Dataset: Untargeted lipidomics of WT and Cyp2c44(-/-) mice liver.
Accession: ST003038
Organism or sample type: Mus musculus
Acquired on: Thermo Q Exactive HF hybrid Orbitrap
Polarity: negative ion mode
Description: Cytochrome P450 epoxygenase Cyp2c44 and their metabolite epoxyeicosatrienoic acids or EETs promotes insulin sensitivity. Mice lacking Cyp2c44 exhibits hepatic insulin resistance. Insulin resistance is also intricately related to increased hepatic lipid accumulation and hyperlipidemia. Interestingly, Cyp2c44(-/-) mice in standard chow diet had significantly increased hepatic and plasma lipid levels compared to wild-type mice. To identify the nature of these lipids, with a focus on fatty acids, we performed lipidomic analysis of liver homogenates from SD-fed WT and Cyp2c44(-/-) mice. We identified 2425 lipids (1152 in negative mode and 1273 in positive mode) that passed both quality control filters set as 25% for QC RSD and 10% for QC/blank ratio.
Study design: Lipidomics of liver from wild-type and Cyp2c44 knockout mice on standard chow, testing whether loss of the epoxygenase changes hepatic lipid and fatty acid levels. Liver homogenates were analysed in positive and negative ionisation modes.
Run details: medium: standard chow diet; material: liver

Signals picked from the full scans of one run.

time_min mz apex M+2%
7.09 902.5794 2.8e5 -
7.09 591.4994 2.7e5 -
7.09 697.4177 2.6e5 -
7.09 419.2295 2.5e5 -
7.09 297.1536 2.5e5 -
7.09 285.2077 1.8e5 -
7.11 949.5299 8.6e5 -
7.11 311.1697 8.3e5 -
7.11 265.1482 7.5e5 -
7.11 325.1851 7.2e5 -
7.11 497.3502 5.9e5 -
7.11 293.1791 2.9e5 -
7.11 309.1744 2.8e5 -
7.13 873.5153 3.2e5 -
7.13 1069.7372 2.9e5 -
7.17 534.3573 5.7e5 -
7.17 619.4213 4.0e5 -
7.19 407.1906 1.3e6 -
7.19 833.5399 8.1e5 -
7.19 562.4149 6.8e5 -
7.19 876.5645 5.7e5 -
7.19 814.5248 5.6e5 -
7.19 981.5207 3.0e5 -
7.19 754.4677 2.2e5 -
7.19 213.0177 2.2e5 -
7.21 439.4167 1.0e6 -
7.21 606.4416 1.0e6 -
7.21 933.5361 9.8e5 -
7.21 507.4425 9.3e5 -
7.21 451.3260 8.4e5 -
7.21 283.1921 6.7e5 -
7.21 607.4949 6.5e5 -
7.21 665.5727 4.6e5 -
7.21 437.3280 4.4e5 -
7.21 287.1143 4.1e5 -
7.21 822.5307 3.4e5 -
7.21 473.3773 3.4e5 -
7.21 738.4730 3.3e5 -
7.21 655.3955 2.7e5 -
7.21 639.5200 2.7e5 -
7.21 509.4577 2.6e5 -
7.21 764.4886 2.4e5 -
7.21 636.5294 2.2e5 -
7.21 582.4829 1.9e5 -
7.21 669.5303 1.9e5 -
7.21 465.3952 1.8e5 -
7.21 765.5891 1.8e5 -
7.21 441.3597 1.7e5 -
7.21 637.4334 1.7e5 -
7.21 777.4920 1.5e5 -
7.21 539.4344 1.5e5 -
7.21 636.4563 1.5e5 -
7.21 653.4995 1.4e5 -
7.21 297.1716 1.3e5 -
7.21 647.5262 1.3e5 -
7.21 655.5133 1.3e5 -
7.21 417.1785 1.3e5 -
7.21 215.1291 1.2e5 -
7.21 247.1190 1.2e5 -
7.21 641.4229 1.1e5 -
7.21 429.2137 1.1e5 -
7.23 403.3074 1.2e6 -
7.23 812.5096 7.8e5 -
7.23 353.2708 7.6e5 -
7.23 789.4730 7.3e5 -
7.23 623.5258 5.6e5 -
7.23 897.4909 5.1e5 -
7.23 397.2967 5.0e5 -
7.23 565.5204 4.2e5 -
7.23 931.5196 3.6e5 -
7.23 549.4899 3.1e5 -
7.23 915.5239 2.7e5 -
7.23 639.4054 2.6e5 -
7.23 877.5098 2.6e5 -
7.23 247.0827 2.4e5 -
7.23 519.4419 2.0e5 -
7.23 269.1035 1.9e5 -
7.23 245.0670 1.8e5 -
7.23 622.5137 1.8e5 -
7.23 694.5712 1.7e5 -
7.23 621.4372 1.6e5 -
7.23 668.5554 1.6e5 -
7.23 780.4820 1.6e5 -
7.23 693.4951 1.5e5 -
7.23 469.3910 1.5e5 -
7.23 654.5394 1.4e5 -
7.23 285.1714 1.2e5 -
7.23 241.1449 1.1e5 -
7.24 231.0878 7.4e5 -
7.24 214.9693 5.7e5 -
7.24 804.5179 3.3e5 -
7.24 752.4885 3.1e5 -
7.24 657.4173 2.5e5 -
7.24 557.4350 2.3e5 -
7.24 223.1343 1.4e5 -
7.24 904.5933 1.3e5 -
7.24 239.1292 1.3e5 -
7.24 459.2244 1.2e5 -
7.24 229.1448 1.2e5 -
7.26 539.3601 9.9e5 -
